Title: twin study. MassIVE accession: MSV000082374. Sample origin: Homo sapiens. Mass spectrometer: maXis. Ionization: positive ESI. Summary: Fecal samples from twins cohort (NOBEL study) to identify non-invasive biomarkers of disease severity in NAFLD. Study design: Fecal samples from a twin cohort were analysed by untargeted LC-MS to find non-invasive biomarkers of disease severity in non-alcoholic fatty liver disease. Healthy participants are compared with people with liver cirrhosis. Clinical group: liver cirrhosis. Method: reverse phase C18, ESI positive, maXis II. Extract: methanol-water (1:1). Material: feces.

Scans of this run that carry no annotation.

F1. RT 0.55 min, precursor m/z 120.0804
79.0531 9
91.0505 9
103.0533 36
108.0061 11
120.0776 100

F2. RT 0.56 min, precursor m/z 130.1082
85.0483 8
86.0943 8
88.0833 11
97.0262 9
113.0800 5
130.1072 100

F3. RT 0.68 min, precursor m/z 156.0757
130.0637 3
131.9721 6
141.0541 12
156.0751 100

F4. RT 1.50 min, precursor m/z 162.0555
116.0481 7
119.0855 5
134.0616 8
144.0313 8
144.0482 8
147.0470 9
162.0570 100

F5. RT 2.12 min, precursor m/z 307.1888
84.0462 4
86.0722 5
86.0961 6
98.0585 8
113.0879 5
128.0747 6
131.0878 5
147.1218 5
156.0964 5
161.1241 5
162.0833 5
163.0197 4
175.1127 5
196.1248 5
199.1800 17
200.1800 6
203.0819 6
219.0410 6
246.1094 4
249.0971 5
251.0792 4
259.1096 5
272.1709 100
273.1736 11
285.1685 8
289.1262 7
305.1413 5
305.1945 4

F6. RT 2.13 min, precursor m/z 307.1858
84.0785 10
86.0953 64
89.0580 7
116.0748 18
129.1131 9
143.1094 8
147.0747 10
158.0923 6
162.0530 6
169.0941 6
177.0147 7
177.1600 7
195.1064 7
199.0649 6
199.1737 6
203.0689 10
243.0502 7
255.1488 7
262.1602 7
266.9207 10
269.1682 8
272.1717 100
272.2076 7
274.1686 6
290.1227 7
292.8283 10
305.0451 9
305.2047 7

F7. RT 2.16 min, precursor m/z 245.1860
86.0950 69
97.0976 5
110.0727 8
120.0789 6
130.0840 9
132.1016 6
152.0791 6
153.0667 11
173.1127 5
174.9151 6
175.0408 6
183.0383 7
188.1077 7
199.1813 19
203.1038 4
204.9744 7
209.1441 4
211.1595 5
213.1416 8
218.0680 6
229.0453 4
233.0056 6
233.0947 6
239.1051 4
241.1526 5
243.1872 8
243.2182 5
245.1870 100

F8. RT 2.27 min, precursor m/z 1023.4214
85.0292 15
97.0256 26
101.0605 20
113.0629 35
127.0344 10
127.0773 18
131.0659 10
141.0515 16
143.0710 100
144.0746 25
185.0852 49
203.0903 45
204.0968 17
221.1041 38
223.1052 12
279.1440 30
383.1578 50
384.1619 19
404.0987 11
415.1577 10
441.2103 11
443.1960 12
546.2128 13
552.3164 12
603.2578 13
733.2532 10
808.3492 10
845.7803 10

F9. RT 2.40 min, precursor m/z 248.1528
84.0796 9
112.1109 5
113.1151 3
115.1068 3
119.0481 6
120.0568 5
124.0712 3
129.1369 11
131.0489 3
139.1346 2
155.1178 41
172.0943 3
179.0841 5
197.1325 3
203.2215 2
204.1272 3
207.0874 3
212.1768 9
213.0941 3
218.1384 4
225.0922 99
226.0937 11
226.1173 3
227.1435 8
229.2029 39
239.1019 5
240.1409 20
248.1528 100

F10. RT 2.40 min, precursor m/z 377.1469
82.0623 14
86.0957 35
91.0497 13
110.0743 12
120.0813 25
130.0630 18
130.0887 16
136.0714 24
157.1130 15
166.0808 13
177.1019 15
182.0826 21
186.1209 13
187.1228 21
188.0727 13
200.1281 14
211.0150 12
216.0748 40
243.0910 82
255.0928 17
281.1134 34
298.1367 15
298.1882 15
309.0920 17
339.2364 16
341.6881 16
362.2295 14
377.1471 100

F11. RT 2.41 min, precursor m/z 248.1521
84.0817 4
91.0539 3
100.0747 2
112.1103 3
113.0687 4
119.0502 3
120.0551 3
120.0765 2
129.1387 3
131.0463 2
155.1164 15
156.1235 2
198.0976 2
203.2228 3
204.1161 3
207.0783 2
210.0697 3
211.1108 3
212.1751 5
225.0908 80
226.0945 16
227.0937 3
227.1470 12
229.2005 36
230.2057 6
239.1075 3
240.1410 9
248.1532 100

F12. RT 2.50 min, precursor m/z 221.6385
84.9590 4
104.0510 6
107.0485 100
108.8904 6
117.0695 5
117.1011 8
119.0836 7
121.0448 8
126.0935 5
176.1462 5
195.0441 7
206.1146 34

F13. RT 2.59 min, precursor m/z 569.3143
121.0791 6
140.0790 6
151.0492 8
164.0749 6
164.1064 11
165.0680 7
168.9890 6
172.0481 6
173.1068 7
175.1239 8
181.1082 6
199.1779 7
213.1152 7
215.1331 12
228.9231 8
231.0984 17
235.1254 7
245.1575 6
263.1859 6
302.1458 7
303.0916 6
304.1584 9
305.0981 7
311.1734 8
353.2100 10
417.1414 6
563.6085 10
569.3147 100

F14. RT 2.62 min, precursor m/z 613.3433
75.0593 10
84.0816 9
86.0978 16
87.1018 16
113.0746 11
116.0607 9
119.0841 9
130.1050 9
143.1112 10
157.0496 12
166.0533 14
166.0802 10
202.0795 9
208.0875 9
211.0336 10
233.0979 9
259.1026 11
261.1274 15
284.1264 11
298.1124 9
304.0672 10
540.5221 13
542.7217 9
569.4661 9
574.0004 9
578.2007 9
610.3017 16
613.3394 100

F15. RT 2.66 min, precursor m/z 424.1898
96.0808 4
99.0479 3
119.0710 4
120.0813 10
121.0899 11
124.0746 8
133.0315 4
134.0950 6
138.0880 12
150.0101 4
157.1371 4
162.0898 4
180.1008 100
181.0798 6
213.1229 4
232.1206 4
249.1178 4
303.1703 45
304.1762 17
342.0812 4
347.0993 3
354.0892 3
365.6532 4
394.2047 4
405.1994 4
412.1442 3
415.2152 4
422.1772 5

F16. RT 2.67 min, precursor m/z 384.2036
80.9466 7
87.0434 10
93.0798 6
96.0801 6
107.0539 12
116.0747 6
119.0496 9
120.0785 12
133.0820 6
144.0757 8
164.0715 7
171.0812 8
188.0736 7
209.0378 6
239.1954 6
274.0845 7
283.1506 8
285.0089 6
331.1991 6
334.9998 6
337.1105 6
347.1493 7
380.1788 8
381.7080 10
381.8120 8
382.2013 11
382.6890 8
384.2030 100

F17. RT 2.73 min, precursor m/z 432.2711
85.0493 6
88.0849 6
94.0641 4
96.0799 5
106.0650 4
124.0342 4
127.0835 4
130.1079 100
130.1494 5
147.0615 4
159.0911 5
166.0835 4
180.1037 37
181.1023 5
188.0686 8
194.1008 4
199.1800 9
224.0667 5
239.1099 5
265.1643 5
274.1190 5
291.1644 5
301.0863 5
303.1646 11
311.1153 6
418.7291 5
421.7134 6
429.8975 5

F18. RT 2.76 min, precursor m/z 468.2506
89.0576 7
110.0697 13
121.0849 9
180.1222 6
195.0903 7
209.1060 7
210.1127 9
211.1243 57
212.1274 21
224.1314 12
225.1144 8
225.1379 30
226.1457 11
235.1403 6
239.1442 6
265.1645 6
269.1323 17
270.1414 10
271.1452 15
275.1022 6
283.1495 8
285.1586 44
286.1602 13
343.1663 25
344.1752 100
345.1797 7
347.1692 6
468.2533 67

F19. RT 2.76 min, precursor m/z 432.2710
87.0983 11
116.0710 13
124.0772 26
128.1086 13
130.0663 13
130.1079 100
144.0809 12
159.1027 12
164.0607 12
180.1021 35
181.1068 13
187.1132 15
201.1034 20
214.0845 11
221.0777 12
229.1415 12
259.1387 18
263.1783 13
271.0892 21
286.2034 14
303.1678 11
305.1161 13
308.2949 14
327.1435 21
363.2041 12
410.1461 12
415.8677 14
430.2053 13

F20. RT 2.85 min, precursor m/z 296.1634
79.0560 11
96.0797 16
106.0630 11
110.0576 27
124.0732 82
125.0831 100
126.0847 14
136.0709 18
164.0676 34
195.0948 29
196.0995 20
208.1006 18
209.1090 60
210.1140 37
211.1234 46
221.1052 13
223.1202 20
224.1239 15
225.1377 25
237.1367 12
239.1522 10
246.1149 11
269.1271 13
270.1369 15
271.1481 16
283.1498 17
285.1658 19
286.1654 10

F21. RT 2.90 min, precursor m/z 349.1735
94.9812 3
138.0943 4
155.0843 3
156.0716 4
182.0800 4
189.0922 4
212.0179 3
218.1050 4
222.1151 11
226.0546 7
229.1364 11
234.7604 4
236.0905 3
243.1208 3
247.1882 3
256.1187 4
257.1278 45
258.1292 5
283.0992 4
285.1226 7
286.1259 5
301.1143 5
303.1354 100
304.1360 22
320.1611 4
332.7195 3
334.8479 4
347.6728 7

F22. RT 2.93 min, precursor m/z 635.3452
209.1093 17
211.1237 23
223.1246 18
226.1121 15
238.1131 14
256.1275 13
269.1298 35
270.1342 23
285.1246 15
299.1396 27
318.1559 17
329.1495 12
332.1714 20
346.1920 34
357.1429 33
358.1495 40
359.1586 26
387.1967 100
388.1978 22
389.2002 14
392.1925 16
405.2075 17
406.1986 14
464.2186 25
465.2257 30
510.2529 16
511.2613 31
589.3027 46

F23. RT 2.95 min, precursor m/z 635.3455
197.1075 9
211.1249 12
226.1094 9
237.1001 11
257.1224 9
269.1240 8
271.1454 19
285.1618 8
297.1240 19
299.1378 14
300.1442 10
313.1561 15
333.1802 13
346.1958 13
348.2024 11
358.1539 27
359.1525 8
387.1919 100
388.2041 18
406.2215 11
464.2173 12
465.2337 15
466.2233 10
510.2586 22
511.2648 28
512.2702 13
589.2991 13
590.3056 22

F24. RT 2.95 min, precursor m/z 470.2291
117.0592 3
138.0530 4
147.0514 3
152.1509 4
162.0900 7
180.0994 8
183.0946 4
187.0844 4
197.0870 3
205.0909 3
211.1240 4
213.1089 11
225.1093 3
228.0750 4
239.1035 3
243.0876 4
248.1018 4
267.1133 4
273.1267 5
281.1260 5
284.1257 4
285.1223 5
309.1252 4
317.1476 10
327.1426 9
345.1450 100
346.1460 29
470.2243 9

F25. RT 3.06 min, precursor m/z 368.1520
98.0946 87
102.0511 31
125.0140 25
126.0902 29
143.0827 34
158.0960 29
165.1055 29
168.0867 26
176.0710 37
181.0718 28
182.0779 36
217.0912 26
221.0523 29
224.1303 44
225.0763 30
239.1380 32
269.1634 44
282.1685 48
291.1664 40
307.6730 26
318.1274 33
321.1310 26
335.2359 32
345.6517 34
348.2264 36
359.2448 26
361.1142 29
368.1558 100

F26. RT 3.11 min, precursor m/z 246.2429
122.1045 12
144.0988 6
145.0486 14
145.0933 10
158.0092 10
202.1955 12
227.1875 13
228.2329 17
235.0157 11
246.2450 100

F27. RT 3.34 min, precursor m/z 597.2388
91.0561 10
145.1022 9
158.0827 9
163.1023 9
173.1221 9
176.0488 9
181.1074 11
202.0126 15
202.0714 11
212.0810 9
220.0499 11
235.9889 9
238.0397 10
250.0976 17
264.1540 9
274.1016 10
297.1633 9
306.1332 9
435.2082 10
440.2313 18
483.1330 11
507.2368 9
527.1672 9
528.1489 9
535.2296 10
548.2803 9
563.1948 10
597.2369 100

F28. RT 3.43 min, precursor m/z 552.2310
105.0688 12
109.1024 10
164.1198 10
202.1605 9
221.0488 12
257.1045 15
271.1519 11
295.1748 15
330.1996 12
337.1780 10
359.1737 10
361.1998 11
365.2078 10
395.2250 21
396.2307 11
413.2414 60
414.2399 14
431.2543 16
433.2551 12
493.1972 12
511.2018 36
529.2146 100
530.1881 14
530.2192 15
531.2024 13
532.2140 15
547.2281 52
548.2405 10

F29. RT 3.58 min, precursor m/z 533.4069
109.1050 7
123.1151 6
133.0972 7
136.0441 7
145.1066 8
148.1065 6
153.0675 7
156.9713 7
158.0927 11
171.1145 6
177.1290 17
191.1516 7
207.1172 6
228.0110 7
230.1359 10
243.2010 6
322.1026 6
348.1938 6
362.1320 8
365.1515 8
375.1699 6
437.2737 6
449.2649 8
456.3564 7
488.2611 8
517.3784 5
531.3260 5
533.4042 100

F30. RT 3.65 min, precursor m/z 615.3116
132.1281 13
136.0716 9
146.0567 13
147.1172 11
180.1048 12
183.1132 10
202.0986 18
203.0868 14
221.0885 10
241.1298 13
303.1726 22
313.1544 61
314.1570 19
325.1502 50
356.1844 9
356.9545 18
401.2667 12
429.2236 10
461.2854 18
467.2459 10
478.1781 12
507.0549 11
511.2388 10
512.6125 11
541.2621 14
547.0594 12
613.2385 16
615.3142 100

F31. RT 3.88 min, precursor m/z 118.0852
95.0309 11
116.0245 13
118.0857 100

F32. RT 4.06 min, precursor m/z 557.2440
109.0447 34
117.0691 13
157.0937 11
215.0622 15
235.0900 14
236.0913 28
238.0994 21
251.1223 31
252.0830 16
260.0851 12
261.1002 15
263.1108 15
264.1192 11
278.1335 25
279.0738 11
292.0704 14
294.1309 50
295.1395 17
297.0844 16
302.1317 11
306.1243 30
308.1428 73
320.1368 18
436.1998 31
438.2059 100
439.2206 19
440.1555 12
440.2157 17

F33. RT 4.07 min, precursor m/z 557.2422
209.0851 5
233.0796 6
237.0947 5
238.0986 6
248.0961 5
249.0909 8
250.0989 31
261.0962 5
262.1041 7
276.1194 31
278.1297 5
290.1296 6
292.0787 5
292.1537 14
293.1510 6
294.1242 6
308.1492 8
422.1370 6
427.1803 6
436.1981 12
438.2044 48
439.2115 17
440.2237 100
441.2261 28
442.2337 7
466.2063 19
515.1938 5
557.2464 53

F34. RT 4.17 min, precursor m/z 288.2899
81.0719 3
95.0891 4
116.9971 5
145.0954 5
159.0063 4
186.0363 4
195.9607 6
202.0836 3
213.0177 3
218.9932 3
221.0711 4
226.0890 6
226.2498 3
239.1922 3
239.9879 3
240.2603 10
240.2854 5
241.2907 8
252.1758 3
252.2600 6
253.0635 4
257.0837 3
269.2690 3
270.2816 100
271.2862 20
273.0201 3
285.0623 4
288.2906 81

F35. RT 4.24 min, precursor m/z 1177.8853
135.1160 2
161.1312 2
175.1478 2
195.1381 3
215.1796 4
221.1535 2
243.2107 2
247.1697 3
261.1854 2
275.2017 2
321.2586 3
339.2683 7
357.2792 100
358.2827 24
359.2850 3
375.2901 9
376.2946 2
767.5858 3
785.5938 43
786.5963 19
787.6023 5

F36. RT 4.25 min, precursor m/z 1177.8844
147.1159 2
149.1321 2
175.1481 3
195.1383 3
201.1627 3
215.1775 5
221.1546 3
247.1694 3
261.1857 3
275.1995 2
321.2575 3
339.2685 7
340.2727 2
357.2792 100
358.2821 24
359.2847 3
375.2895 8
376.2926 2
767.5823 3
785.5932 31
786.5941 16
787.6012 4

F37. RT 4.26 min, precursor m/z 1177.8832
147.1144 2
149.1324 2
161.1304 3
175.1447 3
195.1378 3
215.1800 4
221.1516 3
229.1941 3
243.2103 3
247.1731 3
261.1877 4
339.2655 5
340.2702 3
357.2783 100
358.2824 24
359.2861 4
375.2869 11
376.2901 2
767.5801 4
783.5793 2
785.5907 38
786.5964 17
787.5992 6

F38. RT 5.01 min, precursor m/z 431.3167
85.0644 3
109.1013 3
113.0610 3
133.1013 3
145.0990 2
147.1163 5
157.1036 4
159.1142 3
169.1003 2
171.1200 3
172.1216 3
173.1312 2
175.1112 6
197.1276 3
211.1456 3
253.1966 26
254.1999 5
271.2074 100
272.2103 15
283.2491 4
355.2638 15
356.2686 4
413.3064 86
414.3075 18
415.3180 4
431.3174 92

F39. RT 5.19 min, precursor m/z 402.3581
81.0773 3
83.0850 4
95.0844 2
117.0515 3
162.1227 2
193.9862 3
219.0202 2
258.0588 2
283.2633 100
284.2615 11
285.2680 3
381.1278 2
397.6601 2
402.3589 78

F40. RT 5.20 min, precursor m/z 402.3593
283.2639 100
284.2666 13
400.3359 3
402.3589 92

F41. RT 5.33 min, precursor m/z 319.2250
109.1038 8
132.9894 6
185.0400 9
191.1048 5
257.0049 12
261.2272 6
270.0298 4
286.1742 7
288.2016 8
304.2601 9
317.1364 6
317.2195 6
319.2264 100

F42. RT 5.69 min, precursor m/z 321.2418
111.1128 7
121.0650 12
171.1154 7
196.0052 11
219.1718 11
259.1375 10
274.1053 9
309.7048 10
317.9323 6
321.2424 100

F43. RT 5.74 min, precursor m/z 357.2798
81.0686 12
91.0557 5
105.0673 7
107.0851 8
109.1015 8
119.0836 6
133.0992 4
135.1178 9
149.1352 6
161.1327 4
163.1525 6
177.1622 4
181.1247 5
201.1697 4
209.1579 5
215.1781 7
221.1535 4
229.1938 4
229.2173 5
235.1659 6
243.2047 5
247.1736 4
257.2304 4
261.1863 6
263.2016 5
275.1999 7
339.2728 9
357.2800 100

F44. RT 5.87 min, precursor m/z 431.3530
81.0665 12
83.0859 8
95.0781 5
105.0683 8
123.0746 14
133.0928 6
135.0814 6
151.0764 70
152.0780 11
163.1302 5
177.0884 12
188.0829 6
189.1263 7
191.1086 16
203.1081 14
205.1180 8
217.1214 11
221.1108 19
231.1368 18
260.1718 5
281.2992 5
294.2830 7
295.1376 6
320.2296 5
391.7255 7
406.7865 5
413.3464 17
431.3535 100

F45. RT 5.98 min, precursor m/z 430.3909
85.0278 5
311.2954 80
312.2978 12
369.2996 2
428.3737 23
430.3904 100

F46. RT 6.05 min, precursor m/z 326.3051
81.0670 9
95.0859 8
121.1005 10
131.0889 9
154.9878 15
267.1663 13
308.3014 16
309.2841 6
310.2710 5
326.3021 100

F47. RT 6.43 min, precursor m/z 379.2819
95.0911 7
109.0985 9
131.0023 8
142.9825 8
149.0139 4
186.9915 9
208.1016 7
220.0276 5
266.2435 6
307.1714 10
339.2325 6
354.3521 6
366.2493 11
368.2744 7
376.7741 5
379.2834 100

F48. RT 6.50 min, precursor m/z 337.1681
92.0570 13
130.9806 13
131.0008 21
150.9842 18
153.0188 18
154.9662 23
154.9941 21
157.0135 13
171.0102 16
172.9864 13
174.9917 13
186.9790 13
189.0045 33
191.0027 26
193.0308 15
197.0091 16
198.9977 27
200.9767 13
203.0164 20
209.0843 12
211.0254 24
212.0845 13
227.0591 13
239.0558 12
292.2599 21
309.1481 12
335.1581 29
337.1643 100

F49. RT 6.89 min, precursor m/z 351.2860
126.9908 12
174.9859 7
209.1518 8
303.2219 6
313.0278 9
331.2243 10
345.6692 13
349.2279 8
349.2775 15
351.2877 100

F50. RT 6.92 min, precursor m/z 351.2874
123.0448 7
137.1024 8
243.0625 6
276.0996 5
348.1281 6
349.1797 5
349.2810 5
351.2887 100

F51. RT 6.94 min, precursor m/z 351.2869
351.2291 11
351.2911 100
